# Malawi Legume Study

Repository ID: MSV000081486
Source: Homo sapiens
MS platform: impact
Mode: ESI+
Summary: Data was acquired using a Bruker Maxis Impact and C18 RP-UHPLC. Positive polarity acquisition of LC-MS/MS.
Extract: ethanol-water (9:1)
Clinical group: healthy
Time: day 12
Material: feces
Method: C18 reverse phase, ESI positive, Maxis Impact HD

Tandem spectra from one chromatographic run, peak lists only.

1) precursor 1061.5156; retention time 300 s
119.005:6 301.085:13 397.100:7 415.117:6 477.113:46 478.117:11 678.413:6 841.946:5 986.978:7 1061.516:100

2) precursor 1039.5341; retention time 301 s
127.037:17 129.053:15 145.048:28 405.347:24 423.357:100 424.361:30 567.396:53 568.407:16 585.410:15 761.435:19

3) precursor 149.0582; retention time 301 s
90.011:6 105.035:16 105.964:5 117.055:6 121.028:12 130.079:5 138.003:7 140.985:6 149.057:100

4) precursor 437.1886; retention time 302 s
130.045:6 168.045:6 294.172:6 368.986:6 378.654:6 395.029:7 401.308:8 434.225:9 435.244:7 437.193:100

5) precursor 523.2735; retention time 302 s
145.048:9 203.177:8 362.179:31 363.176:8 380.189:15 381.186:11 464.203:100 465.207:16 466.207:11 523.279:57

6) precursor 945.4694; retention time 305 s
185.040:12 281.062:11 299.058:7 343.061:11 361.070:22 362.082:7 379.079:6 392.092:6 814.566:6 945.471:100

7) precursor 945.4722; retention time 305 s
161.021:8 269.060:10 281.061:10 343.060:8 361.069:19 405.348:6 441.363:6 675.087:5 897.240:5 945.473:100

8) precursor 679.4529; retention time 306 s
133.087:13 138.897:7 177.109:13 231.967:7 293.198:9 328.166:7 337.099:11 365.130:12 541.427:10 679.454:100

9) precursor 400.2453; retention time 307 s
85.030:12 124.984:8 149.056:12 208.042:9 259.027:7 340.143:7 385.024:7 390.442:7 398.359:8 400.250:100

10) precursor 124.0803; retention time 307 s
84.954:70 97.062:60 108.046:100

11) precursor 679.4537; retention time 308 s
157.080:1 237.145:1 293.220:1 294.204:1 337.099:2 365.135:1 366.144:1 676.106:1 676.508:1 679.452:100

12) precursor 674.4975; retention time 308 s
89.046:14 95.051:15 117.090:67 175.138:25 233.174:34 341.003:13 563.377:16 657.485:15 671.356:16 674.500:100

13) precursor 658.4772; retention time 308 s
115.075:15 117.089:100 124.080:16 133.088:15 175.133:94 233.173:58 293.196:13 309.220:13 337.095:17 658.482:22

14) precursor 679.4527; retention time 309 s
247.829:1 335.783:1 337.104:2 365.131:2 366.145:1 483.230:1 632.442:1 645.216:1 677.438:1 679.452:100

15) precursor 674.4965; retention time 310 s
117.089:33 175.129:15 233.172:20 291.213:11 407.303:9 657.481:24 658.480:12 659.491:7 671.272:7 674.499:100

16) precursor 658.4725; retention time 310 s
100.080:11 115.072:10 117.091:89 133.086:13 163.010:10 175.130:100 233.173:32 291.212:25 349.256:13 587.465:10

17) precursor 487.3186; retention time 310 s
162.114:14 179.029:8 249.028:9 413.651:8 426.190:9 447.493:9 475.725:10 484.290:10 485.274:10 487.315:100

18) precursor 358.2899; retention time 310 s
85.031:23 121.103:13 127.078:16 161.129:20 175.145:25 201.163:22 275.203:15 276.201:14 341.247:14 358.294:100

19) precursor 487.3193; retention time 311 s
205.123:7 313.265:9 316.030:9 372.809:8 439.264:8 447.257:7 448.204:10 484.289:16 485.234:13 487.319:100

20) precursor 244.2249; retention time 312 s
109.102:14 112.056:12 141.070:11 165.077:10 192.999:10 211.090:13 226.215:10 227.209:11 234.134:17 244.223:100

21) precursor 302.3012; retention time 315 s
80.941:8 106.085:10 110.969:12 113.057:9 231.111:8 233.083:10 237.102:10 252.157:11 284.290:13 302.304:100

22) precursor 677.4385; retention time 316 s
337.104:29 365.133:39 422.263:18 430.808:19 500.351:20 538.512:16 563.294:17 635.413:19 674.384:19 677.435:100

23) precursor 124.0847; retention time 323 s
75.028:5 81.070:7 83.059:6 84.044:4 124.086:100

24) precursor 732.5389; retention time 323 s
76.046:62 145.104:76 290.162:56 383.996:56 410.081:70 429.176:56 485.895:58 509.028:56 556.304:56 732.529:100

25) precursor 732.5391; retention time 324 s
117.088:79 118.096:22 171.073:33 173.123:28 175.134:63 329.339:32 611.827:23 684.017:30 711.007:25 732.539:100

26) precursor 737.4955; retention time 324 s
169.098:1 307.082:1 338.040:1 401.296:1 506.203:1 640.179:1 717.524:1 721.881:1 735.325:1 737.497:100

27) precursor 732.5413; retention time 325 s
99.080:23 131.070:22 263.031:18 263.155:19 269.081:21 691.829:19 715.511:33 716.505:21 729.415:19 732.532:100

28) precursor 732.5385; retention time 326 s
117.090:14 175.136:8 184.073:8 189.170:8 201.128:8 234.171:7 245.105:9 288.931:9 715.516:11 732.540:100

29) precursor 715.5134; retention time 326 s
117.089:100 133.083:15 172.172:10 175.132:96 176.134:19 231.159:14 233.170:33 291.212:21 394.969:12 407.298:15

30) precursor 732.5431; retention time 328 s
117.085:24 160.007:13 175.132:17 184.072:15 206.023:14 233.171:28 267.008:16 715.517:15 729.539:19 732.541:100
